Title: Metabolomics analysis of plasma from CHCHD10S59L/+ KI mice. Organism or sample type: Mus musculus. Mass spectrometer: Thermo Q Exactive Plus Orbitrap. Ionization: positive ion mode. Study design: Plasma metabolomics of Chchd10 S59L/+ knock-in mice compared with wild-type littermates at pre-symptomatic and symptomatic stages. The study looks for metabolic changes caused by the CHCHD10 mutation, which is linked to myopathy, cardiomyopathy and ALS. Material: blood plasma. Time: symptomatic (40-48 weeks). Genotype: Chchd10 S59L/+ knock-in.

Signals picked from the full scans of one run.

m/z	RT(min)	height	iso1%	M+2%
729.593	8.67	1.5e6	44	-
85.029	8.67	1.9e5	-	-
84.082	8.68	1.5e6	7	-
73.029	8.68	2.2e5	-	-
174.051	8.69	2.5e5	-	-
226.155	8.70	5.6e5	12	-
220.144	8.70	3.5e5	18	-
112.076	8.71	6.1e5	-	-
120.102	8.71	4.1e5	-	-
114.092	8.71	6.0e5	-	-
173.129	8.71	4.0e5	-	-
296.117	8.72	1.8e5	-	-
246.109	8.72	1.0e6	9	-
58.066	8.72	1.9e5	-	-
86.061	8.72	6.0e5	-	-
61.041	8.72	5.3e5	-	-
85.029	8.72	4.7e5	-	-
112.076	8.73	6.4e5	-	-
530.349	8.73	6.0e5	-	-
159.066	8.73	3.2e5	-	-
296.259	8.73	2.8e5	-	-
111.056	8.73	2.5e5	-	-
298.275	8.73	1.9e5	-	-
70.066	8.73	4.4e5	-	-
223.989	8.73	2.9e5	-	-
73.029	8.73	2.3e5	-	-
174.088	8.74	4.7e5	8	-
69.046	8.74	2.3e5	-	-
80.949	8.74	2.0e5	-	-
232.155	8.74	1.9e5	-	-
282.280	8.75	1.1e6	18	-
61.041	8.75	5.5e5	-	-
280.264	8.75	3.2e5	21	-
81.046	8.75	2.8e5	-	-
127.051	8.76	8.0e5	7	-
202.119	8.76	1.5e6	11	-
620.394	8.76	2.8e5	43	-
143.082	8.76	2.1e5	-	-
125.071	8.76	1.8e5	-	-
172.072	8.76	6.5e5	7	-
184.074	8.79	1.5e6	-	-
741.533	8.79	4.7e5	53	17
125.000	8.79	3.5e5	-	-
726.061	8.79	2.0e5	-	-
98.985	8.80	3.8e5	-	-
638.405	8.80	2.1e5	40	-
727.566	8.81	4.1e5	21	-
140.043	8.82	1.8e5	-	-
739.518	8.82	2.4e5	42	-
168.113	8.83	7.8e5	8	-
124.040	8.84	3.3e5	-	-
666.472	8.84	2.8e5	40	-
258.109	8.84	8.0e5	11	-
215.114	8.84	2.1e5	-	-
61.041	8.85	5.8e5	-	-
622.410	8.85	4.7e5	30	10
74.061	8.85	4.6e5	-	-
321.063	8.85	2.9e5	-	-
711.544	8.86	5.8e5	44	12
162.076	8.86	1.1e6	-	-
230.064	8.86	2.5e5	-	-
73.029	8.86	2.4e5	-	-
134.019	8.86	5.9e5	-	-
60.045	8.87	3.6e5	-	-
59.061	8.88	3.6e5	-	-
606.379	8.88	3.3e5	40	-
204.098	8.89	7.4e5	-	-
100.076	8.90	3.8e5	-	-
68.050	8.91	2.5e5	-	-
309.036	8.91	2.2e5	-	-
72.045	8.91	1.9e5	-	-
160.035	8.91	1.2e6	-	-
138.053	8.91	3.8e5	-	-
399.110	8.91	2.0e5	-	-
194.048	8.91	1.8e5	-	-
675.546	8.92	1.2e6	45	10
697.528	8.92	1.9e5	58	-
71.069	8.93	1.6e6	-	-
116.037	8.94	2.0e5	-	-
73.029	8.95	2.4e5	-	-
114.067	8.96	1.3e6	5	-
150.014	8.96	8.4e5	-	-
59.061	8.96	4.0e5	-	-
217.119	8.96	3.1e5	13	-
120.102	8.97	3.6e5	-	-
580.436	8.97	2.2e5	32	-
112.076	8.98	5.5e5	-	-
132.114	8.98	5.1e5	9	-
115.087	8.98	4.3e5	-	-
186.113	8.98	2.8e5	-	-
60.045	8.98	1.5e6	4	-
88.040	8.98	1.2e6	-	-
180.102	8.98	3.5e5	-	-
299.172	8.98	2.0e5	-	-
264.005	8.98	2.0e5	-	-
131.082	8.99	1.2e6	-	-
610.374	8.99	3.9e5	35	-
89.108	8.99	2.4e5	-	-
164.092	8.99	2.2e5	-	-
719.573	9.00	3.3e5	-	-
